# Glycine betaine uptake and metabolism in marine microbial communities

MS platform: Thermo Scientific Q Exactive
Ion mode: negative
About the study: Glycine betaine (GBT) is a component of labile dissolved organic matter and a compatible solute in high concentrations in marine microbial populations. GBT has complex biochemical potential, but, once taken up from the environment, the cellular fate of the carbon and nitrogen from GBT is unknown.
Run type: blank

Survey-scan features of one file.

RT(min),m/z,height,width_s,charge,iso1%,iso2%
20.86,60.973,1.6e5,6,-,-,-
20.86,61.006,1.4e5,15,-,-,-
20.86,244.904,9.9e4,9,-,-,-
20.87,75.993,3.5e5,31,-,-,-
20.87,112.985,1.3e5,23,-,-,-
20.87,112.998,1.0e5,11,-,-,-
20.89,346.878,1.9e5,28,-,-,-
20.90,268.918,1.6e5,12,-,-,-
20.92,60.870,5.8e5,9,-,-,-
20.92,60.957,2.6e5,10,-,-,-
20.93,256.911,3.0e5,14,2,47,-
20.95,158.007,4.6e5,299,-,-,-
20.95,248.922,2.1e5,42,-,-,-
20.95,289.897,2.1e5,19,-,-,-
20.95,182.955,9.5e4,4,-,-,-
20.97,94.992,4.4e5,117,-,-,-
20.97,100.039,1.9e5,10,-,-,-
20.97,138.030,1.5e5,10,-,-,-
20.97,84.019,1.5e5,20,-,-,-
20.98,140.965,5.2e5,50,-,-,-
20.98,239.923,3.0e5,14,-,-,-
20.98,247.912,2.5e5,38,-,-,-
20.98,141.000,9.1e4,16,-,-,-
21.00,66.009,4.9e5,13,-,-,-
21.00,61.004,3.0e5,12,-,-,-
21.00,76.003,2.8e5,13,-,-,-
21.00,139.050,2.3e5,9,-,-,-
21.00,140.046,2.2e5,8,-,-,-
21.00,134.071,2.1e5,16,-,-,-
21.00,69.008,1.8e5,9,-,-,-
21.00,123.019,1.7e5,16,-,-,-
21.00,72.992,1.7e5,8,-,-,-
21.00,123.901,1.6e5,21,-,-,-
21.00,191.057,1.3e5,17,-,-,-
21.00,179.057,1.1e5,9,-,-,-
21.01,100.003,1.3e5,20,-,-,-
21.03,350.868,1.2e5,17,-,-,-
21.05,362.876,1.2e5,10,-,-,-
21.06,222.915,2.3e5,42,-,-,-
21.08,63.999,1.5e5,7,-,-,-
21.08,288.886,1.0e5,15,-,-,-
21.09,88.003,1.4e5,15,-,-,-
21.11,186.078,3.4e5,15,-,-,-
21.11,133.040,2.2e5,13,-,-,-
21.11,146.072,2.0e5,46,-,-,-
21.12,105.045,6.0e5,43,-,-,-
21.12,160.051,2.9e5,12,-,-,-
21.12,61.998,2.0e5,9,-,-,-
21.12,135.055,1.7e5,30,-,-,-
21.12,201.078,1.5e5,26,-,-,-
21.12,191.093,1.2e5,14,-,-,-
21.12,151.050,8.8e4,9,-,-,-
21.14,395.861,1.2e5,5,-,-,-
21.16,61.005,2.8e5,29,-,-,-
21.16,144.056,2.6e5,19,-,-,-
21.16,228.089,1.7e5,25,-,-,-
21.16,265.910,9.6e4,9,-,-,-
21.17,225.089,1.3e5,9,-,-,-
21.17,185.083,1.3e5,10,-,-,-
21.20,178.062,1.9e5,14,-,-,-
21.22,184.062,1.4e5,20,-,-,-
21.22,61.009,1.3e5,10,-,-,-
21.22,227.916,1.3e5,8,-,-,-
21.22,578.800,1.1e5,11,-,-,-
21.23,262.908,1.7e5,43,-,-,-
21.23,328.879,1.4e5,28,-,-,-
21.23,157.012,1.3e5,8,-,-,-
21.25,246.930,4.1e5,38,-,-,-
21.25,138.030,1.9e5,12,-,-,-
21.25,394.851,1.8e5,21,-,-,-
21.25,286.923,1.6e5,32,-,-,-
21.25,141.000,1.2e5,10,-,-,-
21.25,301.905,1.1e5,11,-,-,-
21.27,412.849,1.3e5,12,-,-,-
21.27,165.077,1.2e5,18,-,-,-
21.27,105.935,9.5e4,9,-,-,-
21.28,353.877,2.2e5,20,-,-,-
21.28,342.879,1.8e5,29,-,-,-
21.28,365.884,1.3e5,17,-,-,-
21.30,65.997,5.1e5,10,-,-,-
21.30,133.051,4.8e5,8,-,-,-
21.30,82.040,4.8e5,12,-,-,-
21.30,121.040,4.7e5,7,-,-,-
21.30,67.029,2.8e5,12,-,-,-
21.30,98.035,2.4e5,10,-,-,-
21.30,173.083,2.3e5,24,-,-,-
21.30,193.073,2.0e5,14,-,-,-
21.30,120.019,1.7e5,33,-,-,-
21.30,101.034,1.5e5,19,-,-,-
21.30,135.030,1.5e5,19,-,-,-
21.30,137.046,1.5e5,9,-,-,-
21.30,88.003,1.5e5,6,-,-,-
21.30,161.083,1.4e5,8,-,-,-
21.30,440.859,1.3e5,5,-,-,-
21.30,177.041,1.3e5,9,-,-,-
21.30,174.078,1.2e5,10,-,-,-
21.30,89.013,1.2e5,5,-,-,-
21.30,112.039,1.2e5,8,-,-,-
21.31,189.078,4.3e5,9,-,-,-
21.31,177.078,3.2e5,5,-,-,-
21.31,337.907,1.7e5,15,-,-,-
21.33,159.067,4.4e5,17,-,-,-
21.33,146.035,2.5e5,8,-,-,-
21.33,336.889,2.3e5,15,-,-,-
21.33,362.875,1.3e5,6,-,-,-
21.34,108.019,5.2e5,8,-,-,-
21.34,125.035,4.7e5,8,-,-,-
21.34,123.055,4.7e5,11,-,-,-
21.34,61.027,3.6e5,14,-,-,-
21.34,139.050,2.7e5,11,-,-,-
21.34,60.957,2.7e5,11,-,-,-
21.34,69.008,2.2e5,12,-,-,-
21.34,378.874,1.9e5,11,-,-,-
21.34,100.039,1.6e5,12,-,-,-
21.36,188.939,3.1e5,25,-,-,-
21.36,283.906,2.1e5,12,-,-,-
21.36,142.962,9.1e4,6,-,-,-
21.38,312.902,3.9e5,19,-,-,-
21.38,294.904,3.1e5,16,-,-,-
21.38,345.888,2.8e5,18,-,-,-
21.39,398.870,2.7e5,9,-,-,-
21.39,300.894,2.4e5,18,-,-,-
21.39,484.838,1.6e5,12,-,-,-
21.39,415.858,1.2e5,11,-,-,-
21.39,165.019,9.4e4,6,-,-,-
21.42,122.967,5.1e5,22,-,-,-
21.42,60.947,4.7e5,33,-,-,-
21.42,61.036,3.1e5,39,-,-,-
21.42,214.081,1.7e5,30,-,-,-
21.42,364.873,1.6e5,13,-,-,-
21.42,129.091,1.5e5,16,-,-,-
21.44,144.975,3.7e5,19,-,-,-
21.44,166.957,3.6e5,19,-,-,-
21.44,418.866,2.7e5,17,-,-,-
21.44,250.921,2.5e5,16,-,-,-
21.44,325.891,2.4e5,9,-,-,-
21.44,63.999,1.5e5,8,-,-,-
21.44,587.794,1.1e5,6,-,-,-
21.45,228.932,4.9e5,24,-,-,-
21.45,303.903,3.2e5,19,-,-,-
21.45,334.897,2.8e5,12,-,-,-
21.45,409.867,1.9e5,6,-,-,-
21.45,344.877,1.3e5,6,-,-,-
21.45,440.859,1.2e5,8,-,-,-
21.47,156.942,4.3e5,18,-,-,-
21.47,259.920,2.5e5,16,-,-,-
21.47,337.906,1.4e5,8,-,-,-
21.47,184.967,1.3e5,14,-,-,-
21.49,162.959,5.9e5,20,-,-,-
21.49,389.872,2.3e5,5,-,-,-
21.49,451.852,1.2e5,5,-,-,-
21.50,333.880,2.7e5,27,-,-,-
21.50,356.885,2.5e5,17,-,-,-
21.55,142.061,3.5e5,4,-,-,-
